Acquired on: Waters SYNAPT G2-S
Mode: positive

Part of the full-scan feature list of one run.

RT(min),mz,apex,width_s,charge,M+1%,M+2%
7.21,267.195,1.9e3,32,-,-,-
7.21,191.180,1.6e3,29,-,-,-
7.21,479.262,1.4e3,70,-,-,-
7.21,527.318,8.8e2,33,-,-,-
7.21,319.263,5.3e2,33,-,-,-
7.21,498.239,4.4e2,20,-,-,-
7.27,461.216,2.8e3,15,-,-,-
7.27,519.255,1.9e3,37,-,-,-
7.27,481.276,1.5e3,29,-,-,-
7.27,271.242,1.4e3,57,-,-,-
7.27,261.222,1.3e3,32,-,-,-
7.27,505.274,1.2e3,44,1,37,-
7.27,275.237,5.8e2,25,-,-,-
7.27,190.933,5.1e2,40,-,-,-
7.32,495.256,3.0e3,37,-,-,-
7.32,140.069,1.6e3,74,-,-,-
7.32,457.276,1.0e3,20,-,-,-
7.32,503.261,1.0e3,25,-,-,-
7.32,130.050,9.3e2,28,-,-,-
7.32,343.188,7.2e2,40,-,-,-
7.32,539.317,6.5e2,28,-,-,-
7.40,271.189,1.2e3,17,-,-,-
7.40,551.321,8.0e2,17,-,-,-
7.46,419.203,2.3e3,20,-,-,-
7.46,559.247,1.2e3,37,-,-,-
7.46,483.292,7.5e2,28,-,-,-
7.46,303.158,7.0e2,23,-,-,-
7.46,215.127,6.0e2,32,-,-,-
7.46,423.271,5.4e2,20,-,-,-
7.46,333.242,4.4e2,20,-,-,-
7.54,537.301,3.3e3,25,-,-,-
7.54,397.182,2.9e3,17,-,-,-
7.54,405.225,1.6e3,21,-,-,-
7.54,495.291,1.2e3,25,-,-,-
7.54,581.328,8.0e2,16,-,-,-
7.60,447.271,3.1e2,32,-,-,-
7.60,126.972,2.6e2,43,-,-,-
7.68,370.296,1.9e3,15,-,-,-
7.68,115.055,2.4e2,20,-,-,-
7.74,350.254,2.6e3,28,-,-,-
7.74,497.307,6.2e2,20,-,-,-
7.74,315.180,2.8e2,31,-,-,-
7.79,421.219,2.3e3,15,-,-,-
7.79,115.965,2.1e3,147,-,-,-
7.79,300.326,1.6e3,12,-,-,-
7.79,443.201,9.0e2,15,-,-,-
7.79,509.304,4.2e2,28,-,-,-
7.79,309.146,3.5e2,16,-,-,-
7.79,535.279,1.7e2,28,-,-,-
7.87,259.169,1.2e3,23,-,-,-
7.87,117.960,9.5e2,121,-,-,-
7.87,119.087,7.6e2,16,-,-,-
7.87,179.064,5.4e2,68,-,-,-
7.87,391.282,4.7e2,20,-,-,-
7.87,195.088,2.0e2,28,-,-,-
7.87,221.163,1.6e2,21,-,-,-
7.93,329.209,1.2e3,21,-,-,-
7.93,327.193,5.4e2,41,-,-,-
7.93,259.165,3.9e2,31,-,-,-
7.93,335.126,2.3e2,20,-,-,-
7.93,357.204,2.1e2,43,-,-,-
8.01,345.204,1.2e3,53,-,-,-
8.01,245.153,9.3e2,31,-,-,-
8.01,261.131,4.4e2,53,-,-,-
8.01,230.141,2.5e2,40,-,-,-
8.07,398.234,1.7e2,31,-,-,-
8.15,100.958,2.5e3,149,-,-,-
8.15,375.215,1.7e3,20,-,-,-
8.15,199.181,7.1e2,61,-,-,-
8.15,551.314,3.5e2,33,-,-,-
8.15,215.890,2.9e2,51,-,-,-
8.15,283.188,2.6e2,20,-,-,-
8.15,104.071,2.2e2,36,-,-,-
8.15,125.973,2.0e2,31,-,-,-
8.20,126.960,7.7e2,85,-,-,-
8.20,575.280,5.5e2,20,-,-,-
8.20,286.311,4.2e2,20,-,-,-
8.20,311.126,4.0e2,64,-,-,-
8.20,201.074,3.1e2,48,-,-,-
8.20,575.290,3.0e2,31,-,-,-
8.20,144.982,3.0e2,24,-,-,-
8.20,132.056,2.9e2,59,-,-,-
8.26,436.346,1.3e3,23,-,-,-
8.26,321.242,4.1e2,25,-,-,-
8.26,325.199,4.0e2,28,-,-,-
8.26,207.110,3.0e2,36,-,-,-
8.34,158.097,3.3e2,40,-,-,-
8.34,123.092,3.0e2,44,-,-,-
8.40,319.224,4.6e2,52,-,-,-
8.40,156.043,4.4e2,25,-,-,-
8.40,112.967,3.5e2,56,-,-,-
8.40,193.133,3.4e2,40,-,-,-
8.40,101.965,3.1e2,33,-,-,-
8.40,257.135,3.0e2,21,-,-,-
8.40,280.095,2.5e2,36,-,-,-
8.47,507.302,1.4e3,12,-,-,-
8.47,184.889,6.7e2,36,-,-,-
8.47,165.991,6.4e2,53,-,-,-
8.47,233.078,4.1e2,59,-,-,-
8.47,116.973,3.2e2,64,-,-,-
8.53,285.204,5.4e2,36,-,-,-
8.53,236.168,5.4e2,36,-,-,-
8.53,213.111,3.6e2,61,-,-,-
8.53,133.975,2.7e2,49,-,-,-
8.61,100.511,5.4e2,72,-,-,-
8.67,313.235,2.3e3,20,-,-,-
8.67,124.965,1.6e3,96,-,-,-
8.67,658.387,1.5e3,24,-,-,-
8.67,385.178,7.5e2,28,-,-,-
8.73,585.342,2.0e3,20,-,-,-
8.73,614.362,1.5e3,15,-,-,-
8.73,177.113,1.3e3,29,-,-,-
8.73,279.193,1.2e3,37,-,-,-
8.73,221.138,1.1e3,29,-,-,-
8.73,133.086,1.0e3,24,-,-,-
8.73,607.386,7.4e2,28,-,-,-
8.73,265.164,7.2e2,20,-,-,-
8.81,520.317,3.5e3,24,-,-,-
8.81,491.301,3.4e3,13,-,-,-
8.81,527.292,3.0e3,12,-,-,-
8.81,779.442,2.9e3,17,-,-,-
8.81,508.298,2.3e3,13,-,-,-
8.81,149.024,2.1e3,25,-,-,-
8.81,755.451,1.4e3,32,-,-,-
8.81,625.346,1.2e3,29,-,-,-
8.87,644.046,8.5e2,20,-,-,-
8.87,277.215,8.0e2,24,-,-,-
9.01,283.224,3.3e3,12,-,-,-
9.01,228.233,3.2e3,17,-,-,-
9.01,690.413,2.4e3,20,-,-,-
9.01,327.250,2.1e3,12,-,-,-
9.01,321.240,1.0e3,12,-,-,-
9.09,550.430,1.7e3,24,-,-,-
9.09,546.399,1.5e3,17,-,-,-
9.09,619.436,9.0e2,17,-,-,-
9.15,363.251,2.7e3,20,-,-,-
9.15,350.266,1.8e3,20,-,-,-
9.21,448.271,1.4e3,20,-,-,-
9.21,713.422,6.6e2,17,-,-,-
9.21,313.235,6.0e2,169,-,-,-
9.21,233.079,5.3e2,24,-,-,-
9.21,680.434,2.4e2,32,-,-,-
9.29,623.374,1.4e3,13,-,-,-
9.29,395.241,1.0e3,37,-,-,-
9.29,505.306,9.9e2,20,-,-,-
9.29,561.396,9.6e2,17,-,-,-
9.29,305.247,9.6e2,25,-,-,-
9.29,108.082,2.9e2,25,-,-,-
9.34,313.214,2.3e3,32,-,-,-
9.34,489.319,1.6e3,28,-,-,-
9.34,327.252,7.8e2,20,-,-,-
9.34,622.468,7.7e2,28,-,-,-
9.34,151.097,7.5e2,35,-,-,-
9.34,677.474,5.8e2,64,-,-,-
9.34,174.090,4.0e2,20,-,-,-
9.42,447.271,1.8e3,17,-,-,-
9.42,443.340,9.2e2,32,-,-,-
9.42,305.243,7.7e2,32,-,-,-
9.42,236.998,5.7e2,45,-,-,-
9.42,152.022,5.6e2,50,-,-,-
9.42,241.178,4.6e2,33,-,-,-
9.42,371.253,3.9e2,37,-,-,-
9.42,138.055,3.7e2,45,-,-,-
9.42,188.118,2.4e2,33,-,-,-
9.42,153.103,2.3e2,24,-,-,-
9.48,445.167,1.7e3,17,-,-,-
9.48,133.064,1.7e3,130,-,-,-
9.48,337.105,1.2e3,257,-,-,-
9.48,326.378,8.1e2,90,-,-,-
9.48,664.522,6.1e2,17,-,-,-
9.48,319.260,5.8e2,24,-,-,-
9.48,481.309,5.3e2,45,-,-,-
9.48,329.208,4.7e2,85,-,-,-
9.48,229.155,4.2e2,57,-,-,-
9.48,365.106,3.6e2,28,-,-,-
9.48,430.244,3.1e2,20,-,-,-
9.48,377.210,3.0e2,33,-,-,-
9.56,399.308,2.9e3,33,1,37,-
9.56,371.257,2.0e3,20,-,-,-
9.56,663.466,1.7e3,33,-,-,-
9.56,427.303,1.3e3,37,-,-,-
9.56,114.067,1.3e3,105,-,-,-
9.56,236.168,9.6e2,108,-,-,-
9.56,339.250,7.0e2,32,-,-,-
9.56,258.279,6.9e2,81,-,-,-
9.56,595.344,5.4e2,28,-,-,-
9.56,226.159,5.4e2,138,-,-,-
9.56,398.241,4.9e2,72,-,-,-
9.56,274.170,4.9e2,40,-,-,-
9.56,399.251,4.8e2,40,-,-,-
9.56,329.230,4.7e2,126,-,-,-
9.56,354.282,3.6e2,25,-,-,-
9.56,162.113,3.2e2,77,-,-,-
9.56,779.151,3.0e2,28,-,-,-
9.56,229.105,2.9e2,28,-,-,-
9.56,665.297,2.5e2,48,-,-,-
9.62,531.386,3.3e3,20,-,-,-
9.62,216.837,8.7e2,93,-,-,-
9.62,185.115,7.8e2,261,-,-,-
9.62,353.208,7.2e2,53,-,-,-
